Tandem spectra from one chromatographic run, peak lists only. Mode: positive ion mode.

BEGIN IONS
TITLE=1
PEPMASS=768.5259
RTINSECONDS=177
512.8127 74
494.7692 90
467.3777 98
452.8534 76
433.3429 72
398.8436 80
385.2552 74
324.2107 78
303.2026 82
302.2052 66
285.1825 92
202.1012 68
186.1639 70
185.1631 72
184.1695 68
123.1178 80
102.0938 90
102.0777 100
END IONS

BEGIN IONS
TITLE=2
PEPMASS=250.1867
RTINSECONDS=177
198.9172 22
159.0433 18
145.0508 9
142.1246 19
134.9815 10
132.0766 9
124.1174 9
123.1404 9
123.1169 27
120.0575 13
117.1111 11
116.1064 100
112.1187 14
109.0399 11
102.0901 44
101.0246 9
63.9580 11
60.8885 9
END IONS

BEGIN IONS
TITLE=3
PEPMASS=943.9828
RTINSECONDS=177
943.9819 100
922.9965 20
922.0594 23
921.9567 20
902.0131 32
867.3873 25
764.7001 25
754.8248 23
688.7113 17
668.7015 18
651.7073 20
551.5460 24
546.8348 17
476.8096 25
451.4947 25
414.1646 27
366.4149 25
347.9688 18
END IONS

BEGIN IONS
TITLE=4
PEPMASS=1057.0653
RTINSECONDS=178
1040.4635 28
961.9982 28
944.9828 52
943.9892 100
941.6237 25
927.8162 38
889.5151 33
796.5750 25
653.7108 32
553.8107 40
528.6135 36
527.3878 24
217.0829 35
197.0959 38
140.0651 32
136.0714 80
135.0046 39
119.9695 51
END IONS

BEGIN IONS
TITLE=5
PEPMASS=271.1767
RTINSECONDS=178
255.0145 15
226.1165 14
216.9392 17
183.1050 18
182.0929 66
181.0960 13
174.9825 15
168.0726 8
167.0732 100
167.0108 15
164.0760 9
145.0437 19
139.9921 22
138.9695 11
121.0335 21
105.0430 15
101.0226 12
99.0399 20
END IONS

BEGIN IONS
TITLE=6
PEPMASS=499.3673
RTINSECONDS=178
473.4083 35
466.1864 46
452.1251 48
448.0629 47
377.2418 33
342.2524 46
316.2183 42
304.1841 30
299.2988 47
259.0128 35
228.0541 46
206.0278 45
184.1650 41
129.1083 46
117.1090 40
116.1050 100
103.0917 46
102.0909 46
END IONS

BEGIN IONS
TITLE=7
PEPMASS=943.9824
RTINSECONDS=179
943.9872 100
922.0413 37
901.9832 33
809.5536 62
800.0898 38
692.0584 23
669.0412 27
607.0925 26
603.1511 37
492.7302 11
442.4936 45
433.9355 44
387.9205 35
311.2017 44
291.1289 42
192.9571 29
132.9840 46
END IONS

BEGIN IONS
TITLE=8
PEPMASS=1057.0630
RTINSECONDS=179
945.9958 27
945.0076 47
943.9896 100
942.6256 17
811.4633 27
798.0699 17
753.2070 20
724.2817 22
686.4306 20
615.3793 19
548.6236 18
502.0922 18
209.1104 18
204.9692 18
139.0751 25
136.0682 26
133.9821 34
104.8982 33
END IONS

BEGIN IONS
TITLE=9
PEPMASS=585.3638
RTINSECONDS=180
585.3662 88
424.9643 49
402.2016 67
385.2554 45
381.4713 67
366.9753 39
324.2249 38
306.1730 39
300.8918 47
229.0682 40
203.1139 52
202.1126 100
195.0974 52
184.1640 39
145.0748 56
145.0412 50
123.1153 54
101.0206 51
END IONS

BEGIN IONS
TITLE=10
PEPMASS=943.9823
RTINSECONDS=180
943.9937 100
865.1905 27
858.7740 23
843.6178 35
769.0049 36
686.9053 32
684.3619 29
680.0522 25
636.6633 26
629.9164 36
628.2689 37
603.7770 38
586.7709 24
424.4557 51
392.8244 32
377.9496 27
289.1625 29
137.0731 38
END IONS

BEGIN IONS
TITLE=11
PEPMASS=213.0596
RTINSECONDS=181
213.0624 84
194.8890 11
193.0523 34
174.0517 39
173.0526 60
167.0468 47
166.0423 100
164.0250 43
156.9600 43
154.0387 43
146.0329 41
145.0258 57
140.9498 37
126.0889 49
119.9629 44
110.9102 40
END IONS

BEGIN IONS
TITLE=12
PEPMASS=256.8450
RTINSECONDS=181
239.0557 29
203.1580 40
202.1111 74
198.1255 44
194.9029 44
170.0494 36
170.0261 38
162.9027 27
145.0502 100
136.1077 32
128.1061 30
127.0405 29
126.0263 39
123.1160 41
116.9410 44
114.0618 45
102.0882 60
70.9927 28
END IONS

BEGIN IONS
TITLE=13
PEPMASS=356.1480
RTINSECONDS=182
286.0672 23
285.0607 25
284.0633 31
283.0612 100
258.0879 19
255.0576 14
253.0541 20
247.0881 13
232.2150 16
228.0602 15
219.0199 14
207.1006 12
200.0662 13
196.0857 12
187.8788 14
179.0288 14
167.0759 15
140.9144 12
END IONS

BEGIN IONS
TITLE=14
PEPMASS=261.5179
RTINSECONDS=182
243.8806 38
215.0905 56
202.1041 42
188.0916 35
168.9197 41
166.0450 59
165.0846 49
151.0959 54
145.0535 54
142.1196 33
128.0994 44
124.1209 37
123.1171 85
116.1041 100
102.0895 42
95.0848 47
88.0074 42
67.0345 49
END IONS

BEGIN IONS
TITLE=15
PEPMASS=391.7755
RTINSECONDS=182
369.2628 44
315.1786 36
280.0097 40
240.0230 70
230.0302 39
212.9415 35
203.1113 51
202.1047 40
184.9790 53
159.0692 40
149.0210 60
145.0460 41
129.1061 50
123.1206 41
116.1224 54
116.1068 100
95.0868 50
46.9549 55
END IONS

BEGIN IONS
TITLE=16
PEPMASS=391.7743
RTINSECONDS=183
305.0180 32
287.8982 38
284.1718 36
252.8610 33
228.1173 31
205.0633 50
204.0869 41
200.1464 49
198.0528 39
174.9826 41
159.0667 36
150.0311 36
149.0214 39
145.0461 39
128.1062 41
123.1161 36
116.1065 100
102.0947 88
END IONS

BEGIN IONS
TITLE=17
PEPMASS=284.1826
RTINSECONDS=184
253.1523 36
252.9117 55
247.0583 35
203.1042 40
201.1375 41
186.0771 45
179.9835 49
171.0971 42
167.1575 42
162.0807 39
156.0984 47
152.0369 35
145.0453 100
139.0095 35
134.9446 45
128.1039 37
123.1140 44
102.0898 36
END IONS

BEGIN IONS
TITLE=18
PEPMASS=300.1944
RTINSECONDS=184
242.1400 17
227.1365 19
216.1198 34
203.1086 23
202.1069 74
169.0928 17
162.0749 15
159.0661 38
155.9220 14
145.0487 100
144.0984 15
143.0931 42
123.1164 64
115.0637 24
115.0401 18
102.0899 33
99.0413 25
98.0599 14
END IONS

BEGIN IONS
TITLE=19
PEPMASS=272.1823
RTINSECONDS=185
260.9160 46
254.9130 42
246.1363 39
226.2394 5
215.1460 52
215.1022 45
195.1115 46
185.1145 44
170.0287 20
158.0867 46
157.0150 38
156.9825 46
145.0472 31
123.1184 37
121.0358 33
119.0817 57
105.0433 100
END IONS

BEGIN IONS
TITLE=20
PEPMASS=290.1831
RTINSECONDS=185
261.0934 33
259.1154 28
257.0993 56
249.9041 25
245.1086 45
228.1199 52
215.0730 25
204.0582 27
202.1078 44
190.0870 27
160.0674 27
145.0515 100
127.0384 25
126.0546 29
115.9574 25
102.1200 25
102.0894 60
93.0406 33
END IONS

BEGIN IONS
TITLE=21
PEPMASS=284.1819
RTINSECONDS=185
266.1893 22
230.1269 19
228.1211 19
226.1136 18
204.1182 18
203.1893 23
202.1072 95
200.9485 19
165.9092 18
154.0289 19
145.0480 100
140.8247 22
126.0554 17
125.9772 17
124.1120 19
102.0908 18
101.0223 20
98.0993 26
END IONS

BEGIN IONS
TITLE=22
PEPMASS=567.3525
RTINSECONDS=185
485.2801 29
445.2548 21
387.9913 26
362.8539 26
337.1059 23
327.2159 22
326.2173 20
325.2223 22
324.2646 27
284.1870 40
228.1144 24
209.0559 21
202.1099 100
163.0299 22
154.9839 24
124.1209 22
123.1183 30
115.0632 22
END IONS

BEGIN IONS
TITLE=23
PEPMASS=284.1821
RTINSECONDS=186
237.1332 21
228.1234 22
225.1032 19
212.9126 23
203.1031 27
202.1060 87
156.1035 19
145.0490 100
144.9646 19
144.0960 18
143.0982 23
140.9098 19
126.0532 23
123.1170 32
101.0233 44
99.0417 19
96.0871 19
95.0846 31
END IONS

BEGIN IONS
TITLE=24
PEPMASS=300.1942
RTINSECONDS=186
291.0884 33
267.9003 30
217.1212 30
216.1231 54
216.1018 47
187.0749 30
181.0399 30
169.1020 40
161.8959 38
160.0700 33
159.0629 32
145.0511 100
143.0917 65
142.1268 35
140.1477 45
122.1420 34
116.1092 72
99.0389 34
END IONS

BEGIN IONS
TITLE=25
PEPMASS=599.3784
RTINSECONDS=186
597.2756 40
567.3500 100
500.2879 41
464.2077 48
458.8243 42
457.9081 41
441.9080 54
410.8904 38
385.2752 39
218.1225 53
202.1036 77
162.0757 40
145.0413 44
123.1140 49
116.1096 60
102.0898 41
99.0479 61
72.9923 42
END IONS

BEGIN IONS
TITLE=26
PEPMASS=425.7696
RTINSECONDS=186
325.2186 15
324.2157 16
318.8502 17
306.1593 15
305.9052 20
291.8836 15
285.1878 27
284.1920 27
245.1818 18
203.1104 17
202.1061 100
199.0625 19
184.1337 51
156.1000 19
145.0493 35
143.0945 42
123.1170 25
92.9024 17
END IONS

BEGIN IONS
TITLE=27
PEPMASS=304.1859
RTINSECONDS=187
304.1897 59
242.8902 10
237.8694 12
216.9658 20
213.8838 14
203.1071 12
184.8871 11
157.8866 11
156.1383 17
151.0324 11
146.1172 11
139.1284 11
138.1253 100
128.0837 15
121.1015 17
118.0782 20
117.0682 10
115.0525 10
END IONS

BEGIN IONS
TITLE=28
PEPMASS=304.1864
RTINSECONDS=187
304.1883 48
274.1686 11
217.9578 11
202.1114 28
187.1211 15
150.9296 16
146.1148 14
145.0521 12
145.0053 13
139.1322 12
138.1264 100
109.0899 17
102.0872 16
98.0599 13
95.0843 23
91.0511 22
89.9412 13
80.9939 11
END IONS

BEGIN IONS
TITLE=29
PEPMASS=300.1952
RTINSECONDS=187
258.9264 20
243.1508 18
228.1306 19
216.1172 35
202.1062 64
198.9614 16
162.0022 14
159.0617 30
156.1009 19
145.0511 40
132.9175 19
124.1098 15
123.1157 72
123.0411 15
115.0388 17
103.0917 17
102.0899 100
99.0420 47
END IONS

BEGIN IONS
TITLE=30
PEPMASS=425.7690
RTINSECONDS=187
327.2225 26
324.2194 22
311.1927 28
286.1817 21
285.7004 23
285.1806 64
284.1852 20
232.8524 21
228.1113 29
216.1310 21
202.1052 100
184.1313 39
166.1599 25
155.0508 19
145.0531 36
144.0601 20
143.0943 21
123.1145 91
END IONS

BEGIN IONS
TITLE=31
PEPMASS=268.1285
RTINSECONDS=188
238.0996 17
237.0911 47
220.0865 14
219.0770 45
201.0789 13
197.1745 15
192.0842 13
191.0855 100
190.8946 14
190.0801 19
189.1030 13
165.9245 13
154.9541 16
152.9168 13
125.1341 14
116.1083 13
102.9039 16
102.0858 15
END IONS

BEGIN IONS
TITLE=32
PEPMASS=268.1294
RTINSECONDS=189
238.0965 4
237.0895 19
220.0858 11
219.0796 47
207.0786 8
202.1091 4
201.0684 6
192.0879 19
191.0838 100
190.0757 33
189.0693 18
180.0849 5
166.0832 4
165.0682 6
152.0639 7
145.0468 5
116.1082 4
94.0647 4
END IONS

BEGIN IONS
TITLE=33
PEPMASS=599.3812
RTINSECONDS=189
599.3810 45
558.1331 25
467.3647 28
456.1335 27
385.2773 25
368.4562 30
354.8641 31
350.2299 26
324.2142 44
298.2025 33
285.1018 26
218.1253 26
216.1255 100
202.1012 29
159.0064 32
128.1084 41
102.1179 34
102.0905 25
END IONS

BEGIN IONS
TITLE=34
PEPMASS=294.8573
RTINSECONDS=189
260.9255 31
242.1275 32
215.8939 39
202.1074 100
176.0927 41
171.0424 32
169.1137 32
159.0669 31
145.0487 80
144.0696 36
143.0938 92
123.1139 49
116.1095 34
115.0375 31
102.0897 39
101.9490 32
99.0440 33
82.0848 33
END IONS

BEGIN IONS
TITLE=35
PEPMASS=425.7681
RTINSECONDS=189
384.7321 18
367.2502 26
324.2142 17
297.8646 19
297.6855 20
292.1351 19
285.1833 36
276.9041 20
245.1523 19
202.1053 100
190.0512 18
184.1314 21
166.1610 17
145.0484 17
143.1014 23
126.1246 23
123.1162 34
95.0848 33
END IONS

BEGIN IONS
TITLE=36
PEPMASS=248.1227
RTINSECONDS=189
230.9246 33
223.0858 12
191.9437 30
187.0666 35
177.0448 29
160.0346 31
159.0389 100
158.0466 49
151.0127 45
145.0412 38
143.0799 31
142.0745 40
120.0611 50
114.0597 16
100.0348 18
46.9453 31
END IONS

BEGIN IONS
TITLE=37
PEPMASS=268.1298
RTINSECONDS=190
238.0998 4
237.0908 24
221.0659 2
219.0796 31
218.0695 5
207.0836 3
205.0645 4
202.1069 6
201.0658 7
193.0909 3
192.0868 19
191.0841 100
190.0765 32
189.9387 3
189.0679 27
165.0671 5
145.0490 4
116.1053 4
END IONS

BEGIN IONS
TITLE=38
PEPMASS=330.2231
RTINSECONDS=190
288.8107 18
237.9030 15
217.8696 19
208.9579 17
192.1147 18
178.0845 16
151.0372 17
150.0676 17
142.1262 40
133.0483 16
131.0014 20
124.1164 18
123.1183 70
116.1051 100
115.0371 55
101.0281 19
95.0809 19
48.0579 18
END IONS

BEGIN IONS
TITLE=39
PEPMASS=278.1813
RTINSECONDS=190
246.1206 26
203.1126 28
202.0999 25
176.0795 28
174.8746 31
168.0903 32
161.0661 27
159.0655 23
149.0209 30
148.0749 29
145.0480 100
137.0521 25
124.1208 28
123.1199 60
116.1031 31
111.0693 23
99.0442 26
95.0878 27
END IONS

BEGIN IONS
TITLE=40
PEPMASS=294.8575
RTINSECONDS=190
285.1825 32
269.9172 36
255.9499 32
246.1568 36
245.1411 32
228.1250 38
216.1265 34
202.1103 56
184.1246 31
159.0668 58
158.9362 31
145.0481 100
144.0648 32
143.0869 44
123.1137 53
115.0386 32
102.0943 87
99.0473 70
END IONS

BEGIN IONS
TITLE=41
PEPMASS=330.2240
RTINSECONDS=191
330.2234 14
266.2086 6
190.9055 7
174.8929 6
166.1681 8
161.0762 6
160.0799 6
142.1221 11
133.0506 7
123.1148 34
116.1061 100
116.0216 11
115.0386 34
103.1301 6
100.0507 6
95.0817 6
91.0545 6
75.1075 5
END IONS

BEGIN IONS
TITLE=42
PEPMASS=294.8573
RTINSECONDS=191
233.0406 21
228.1243 21
216.1210 49
206.1477 27
203.1098 37
202.1068 72
166.1527 21
159.0640 53
145.0474 99
143.0963 23
128.1039 34
124.1230 32
123.1146 87
115.0695 26
106.8664 20
103.0897 20
102.0902 100
55.8976 22
END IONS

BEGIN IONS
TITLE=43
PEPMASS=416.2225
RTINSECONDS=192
302.9080 11
283.8294 14
248.1450 12
243.0668 12
242.1354 42
228.1413 12
217.1263 21
216.1190 100
202.1043 12
171.1204 15
165.0436 11
159.0631 50
128.1241 15
123.1127 14
108.0880 11
102.0888 12
99.0431 49
97.0121 11
END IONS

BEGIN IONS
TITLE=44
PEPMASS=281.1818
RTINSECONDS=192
228.1232 27
224.8910 26
213.1155 21
208.1358 23
208.0989 58
193.0704 21
175.0694 27
147.0651 24
145.0500 39
137.0583 100
132.9450 23
123.1155 23
123.0419 42
116.1074 22
115.0474 23
100.1104 25
99.0418 28
84.8873 21
END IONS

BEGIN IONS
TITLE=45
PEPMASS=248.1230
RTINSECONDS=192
204.9179 3
171.1361 23
170.0260 21
160.0145 30
159.0400 100
152.0049 17
END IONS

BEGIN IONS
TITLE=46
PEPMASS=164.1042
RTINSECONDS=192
160.0875 78
160.0685 74
154.0312 64
146.0607 72
145.0588 91
133.0483 83
132.0770 59
130.0600 76
118.9796 91
117.0556 84
114.0002 100
108.9713 60
108.0776 52
107.0681 40
102.0153 78
99.0399 78
74.8921 62
49.9219 88
END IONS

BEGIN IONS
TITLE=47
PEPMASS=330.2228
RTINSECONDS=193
310.1956 40
243.0016 32
230.1418 45
215.0991 32
202.1039 37
190.8037 37
187.0927 35
166.1603 45
155.1275 36
142.0555 30
130.0599 35
124.1097 32
123.1167 73
117.1122 43
117.0551 33
116.1229 41
116.1056 100
90.1035 31
END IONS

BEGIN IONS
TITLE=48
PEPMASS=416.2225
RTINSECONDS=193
284.1714 14
244.0514 13
228.1201 15
216.1215 100
204.0497 13
203.1136 14
202.1063 55
164.1422 16
159.0625 74
145.0471 34
126.9844 13
123.1171 24
115.0380 48
102.0888 14
99.0418 53
89.9581 13
88.0932 20
56.0465 14
END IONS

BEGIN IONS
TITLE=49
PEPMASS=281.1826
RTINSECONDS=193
227.9758 35
227.1351 41
209.0959 34
208.0930 100
172.0642 35
159.0591 41
156.0145 53
147.0714 42
146.1194 42
144.0767 34
143.9859 34
137.0608 59
124.0843 34
124.0476 41
121.0620 47
106.0552 42
99.0442 72
56.0450 36
END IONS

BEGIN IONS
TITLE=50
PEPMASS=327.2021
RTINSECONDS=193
327.2050 100
309.1916 58
285.0008 23
280.1548 30
253.1334 31
227.1189 54
202.9007 23
198.0866 33
196.0716 24
187.0924 35
184.0754 36
180.0726 23
174.0752 26
173.0837 23
162.0907 25
161.0787 31
158.0622 35
57.8989 22
END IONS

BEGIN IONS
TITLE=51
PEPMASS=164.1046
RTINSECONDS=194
162.0934 10
161.0818 10
161.0434 9
160.0740 100
159.0634 19
158.0606 19
147.0568 10
146.0591 41
145.0503 25
141.0562 10
130.0642 17
118.0627 38
117.0551 81
116.0216 9
110.0963 19
99.0914 9
97.9928 9
90.0431 10
END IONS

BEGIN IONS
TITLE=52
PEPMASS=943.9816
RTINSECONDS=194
943.9872 100
927.6346 32
817.6724 30
720.6760 38
707.7609 29
677.8377 42
640.9092 40
609.7192 42
582.1708 59
508.4993 30
500.8354 29
410.8418 29
362.1640 29
280.0796 35
275.1284 40
207.2266 31
190.9193 42
183.0835 42
END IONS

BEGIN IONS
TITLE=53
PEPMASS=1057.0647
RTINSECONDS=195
946.0021 24
945.0112 29
943.9938 82
882.8376 43
867.1061 37
834.8937 28
787.6960 25
785.2010 29
780.6398 25
746.0077 26
722.7239 30
721.7451 26
514.9695 35
389.8674 34
349.1395 28
287.9961 25
137.0731 33
136.0731 100
END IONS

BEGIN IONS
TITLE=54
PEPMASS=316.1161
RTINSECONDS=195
278.1841 34
274.8974 38
260.0602 100
236.9217 40
234.8338 34
203.0417 32
198.0917 39
172.8825 34
170.0209 31
162.9714 35
154.0157 66
136.0776 32
126.0033 34
124.0809 32
120.0916 32
119.0817 32
118.0652 31
107.0518 33
END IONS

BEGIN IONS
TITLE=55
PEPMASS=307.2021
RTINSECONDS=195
242.1461 13
216.1514 12
216.1248 22
203.1085 12
202.1076 100
200.1366 13
159.0630 58
146.1099 12
145.0484 58
144.9909 14
143.0966 12
123.1144 31
117.1111 27
116.1068 94
115.0402 24
102.0918 12
101.0215 20
99.0439 22
END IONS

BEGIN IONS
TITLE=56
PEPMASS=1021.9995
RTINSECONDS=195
945.0351 21
944.0022 100
943.9885 21
870.7673 24
859.1125 15
844.9771 15
823.7852 25
815.7498 14
801.8025 15
799.5947 22
791.6561 34
719.6505 34
719.0152 15
686.9053 24
586.7324 21
394.3289 27
343.1626 22
337.0985 27
END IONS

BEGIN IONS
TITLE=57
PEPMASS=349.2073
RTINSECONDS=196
349.2091 38
245.1550 19
222.1123 100
216.1219 39
202.1073 87
159.0633 30
158.0810 42
156.1021 26
147.0800 47
145.0489 31
143.0923 47
140.1437 21
119.0862 19
116.0690 60
114.0542 57
108.0520 21
107.0475 82
99.0419 28
END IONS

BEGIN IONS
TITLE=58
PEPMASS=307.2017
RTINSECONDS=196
284.1818 30
246.1301 25
228.1234 24
202.1073 65
192.0955 20
169.0439 20
159.0624 22
145.0477 46
140.9168 20
139.0001 22
123.1182 26
117.1047 23
116.1071 100
111.0087 20
99.0448 41
95.0829 21
84.1152 22
75.0369 23
END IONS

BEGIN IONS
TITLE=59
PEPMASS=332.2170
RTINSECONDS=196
332.2178 100
290.1745 56
271.2072 34
263.1294 37
234.9437 43
218.0078 31
192.8825 37
192.0183 38
167.1633 40
166.1572 60
140.1076 31
127.0114 37
124.1110 35
124.0610 31
123.1195 57
121.0752 34
120.0559 34
93.0725 39
END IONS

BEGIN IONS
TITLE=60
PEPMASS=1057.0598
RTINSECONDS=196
1000.6359 48
944.9987 31
943.9986 100
943.7570 28
921.9995 27
862.8915 25
822.9573 24
788.7916 37
782.3593 33
769.4579 34
679.6840 34
589.7159 30
547.7431 49
484.8580 37
439.8308 26
320.0490 27
152.9439 36
136.0816 39
END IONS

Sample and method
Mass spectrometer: maXis
Study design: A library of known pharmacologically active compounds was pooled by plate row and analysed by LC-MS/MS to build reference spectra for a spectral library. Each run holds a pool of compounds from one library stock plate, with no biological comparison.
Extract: methanol
Dose: 10 µM
Run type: standard
Dataset: NIH Pharmacologically Active Library
